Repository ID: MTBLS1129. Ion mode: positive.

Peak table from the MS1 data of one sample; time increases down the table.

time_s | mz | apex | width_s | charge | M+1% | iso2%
498 | 336.324 | 5.6e3 | 3 | 1 | 23 | -
499 | 494.565 | 7.0e3 | 4 | 1 | 36 | -
499 | 472.364 | 5.3e3 | 12 | - | - | -
499 | 568.429 | 5.1e3 | 3 | 1 | 37 | -
499 | 305.154 | 3.0e3 | 2 | - | - | -
499 | 516.388 | 3.7e3 | 18 | - | - | -
499 | 134.117 | 3.2e3 | 27 | - | - | -
499 | 428.335 | 5.5e3 | 25 | - | - | -
499 | 445.335 | 4.0e3 | 84 | - | - | -
500 | 217.104 | 7.3e3 | 18 | - | - | -
501 | 372.293 | 1.9e4 | 4 | 1 | 19 | 6
501 | 247.167 | 5.0e3 | 55 | 1 | 15 | -
501 | 720.588 | 2.5e3 | 10 | - | - | -
502 | 357.136 | 7.4e3 | 90 | - | - | -
502 | 236.073 | 4.7e3 | 5 | - | - | -
502 | 429.316 | 2.9e3 | 3 | - | - | -
502 | 312.089 | 3.7e3 | 4 | - | - | -
503 | 341.304 | 5.3e3 | 3 | 1 | 21 | -
503 | 728.583 | 4.1e3 | 7 | - | - | -
503 | 610.576 | 3.8e3 | 4 | 1 | 40 | -
503 | 229.142 | 7.9e3 | 2 | - | - | -
503 | 633.149 | 3.5e3 | 3 | 1 | 55 | 41
504 | 770.570 | 2.9e3 | 2 | - | - | -
504 | 770.584 | 2.9e3 | 3 | - | - | -
505 | 229.139 | 8.0e3 | 5 | - | - | -
506 | 299.139 | 2.5e3 | 3 | - | - | -
506 | 820.611 | 4.6e3 | 3 | - | - | -
507 | 718.540 | 3.4e3 | 19 | - | - | -
507 | 776.584 | 7.4e3 | 3 | 1 | 28 | -
508 | 856.575 | 3.3e3 | 3 | - | - | -
508 | 737.518 | 6.0e3 | 4 | 1 | 43 | 10
509 | 415.335 | 2.5e3 | 3 | 1 | 40 | -
509 | 567.376 | 9.4e3 | 3 | 1 | 27 | -
509 | 693.491 | 1.2e4 | 4 | 1 | 37 | 9
510 | 229.143 | 8.2e3 | 1 | - | - | -
510 | 284.297 | 1.4e4 | 2 | - | - | -
510 | 280.099 | 7.7e3 | 2 | - | - | -
510 | 312.330 | 7.4e3 | 2 | - | - | -
510 | 366.375 | 4.6e3 | 2 | - | - | -
510 | 167.995 | 3.9e3 | 3 | - | - | -
510 | 316.932 | 3.5e3 | 2 | - | - | -
510 | 382.315 | 3.2e3 | 3 | - | - | -
511 | 649.465 | 2.0e4 | 4 | 1 | 34 | 7
511 | 441.352 | 9.8e3 | 2 | 1 | 27 | -
511 | 721.643 | 2.8e3 | 4 | 1 | 45 | -
511 | 515.358 | 2.8e3 | 48 | - | - | -
511 | 236.070 | 4.8e3 | 7 | 1 | 18 | -
511 | 471.332 | 4.4e3 | 80 | - | - | -
511 | 628.513 | 3.8e3 | 4 | 1 | 38 | -
511 | 584.487 | 5.4e3 | 4 | 1 | 40 | -
512 | 473.361 | 9.0e3 | 4 | 1 | 23 | -
512 | 512.428 | 6.9e3 | 4 | - | - | -
512 | 427.304 | 6.2e3 | 87 | - | - | -
512 | 540.461 | 5.8e3 | 3 | 1 | 32 | -
512 | 383.278 | 4.1e3 | 6 | - | - | -
512 | 516.391 | 2.6e3 | 6 | - | - | -
512 | 522.595 | 1.2e4 | 4 | 1 | 37 | 8
512 | 744.555 | 7.3e3 | 15 | 1 | 35 | -
512 | 709.508 | 7.2e3 | 11 | - | - | -
512 | 889.526 | 3.9e3 | 20 | 1 | 51 | -
512 | 820.523 | 3.7e3 | 14 | - | - | -
512 | 271.151 | 3.0e3 | 16 | - | - | -
512 | 685.435 | 1.0e4 | 14 | 1 | 40 | 9
512 | 229.139 | 7.9e3 | 8 | - | - | -
512 | 607.387 | 3.1e3 | 9 | 1 | 47 | -
513 | 236.073 | 4.9e3 | 3 | - | - | -
513 | 516.383 | 2.7e3 | 5 | - | - | -
514 | 218.151 | 2.6e3 | 2 | - | - | -
516 | 429.239 | 6.6e3 | 4 | 1 | 24 | 12
516 | 413.472 | 1.8e4 | 2 | - | - | -
516 | 149.022 | 1.2e4 | 4 | - | - | -
516 | 121.028 | 3.4e3 | 5 | - | - | -
516 | 167.032 | 3.2e3 | 5 | - | - | -
516 | 236.070 | 4.7e3 | 4 | - | - | -
517 | 638.605 | 3.0e3 | 4 | 1 | 44 | -
517 | 230.141 | 2.6e3 | 20 | - | - | -
518 | 229.142 | 6.9e3 | 4 | - | - | -
519 | 401.338 | 7.6e3 | 3 | 1 | 25 | -
519 | 270.279 | 2.6e3 | 8 | - | - | -
520 | 349.183 | 3.7e3 | 55 | 1 | 27 | -
520 | 686.439 | 3.4e3 | 4 | 1 | 21 | -
520 | 220.023 | 6.1e3 | 122 | - | - | -
520 | 872.536 | 4.8e3 | 15 | 1 | 45 | -
520 | 711.541 | 2.8e3 | 5 | 1 | 45 | -
520 | 236.073 | 4.6e3 | 6 | - | - | -
520 | 836.616 | 4.0e3 | 5 | 1 | 44 | -
520 | 792.581 | 3.4e3 | 8 | - | - | -
520 | 713.438 | 2.5e3 | 5 | 1 | 48 | -
520 | 347.176 | 2.5e3 | 4 | - | - | -
520 | 234.040 | 1.9e4 | 143 | 1 | 16 | -
520 | 459.302 | 1.2e4 | 3 | 1 | 31 | -
520 | 425.214 | 6.3e3 | 59 | 1 | 22 | -
520 | 481.283 | 5.1e3 | 3 | 1 | 26 | -
520 | 403.240 | 4.6e3 | 3 | 1 | 30 | -
521 | 504.361 | 2.8e3 | 4 | 1 | 42 | -
521 | 218.151 | 2.6e3 | 10 | - | - | -
522 | 689.555 | 3.2e3 | 12 | - | - | -
523 | 248.055 | 4.4e3 | 141 | - | - | -
523 | 354.283 | 4.0e3 | 26 | 1 | 35 | -
523 | 280.095 | 2.7e3 | 4 | - | - | -
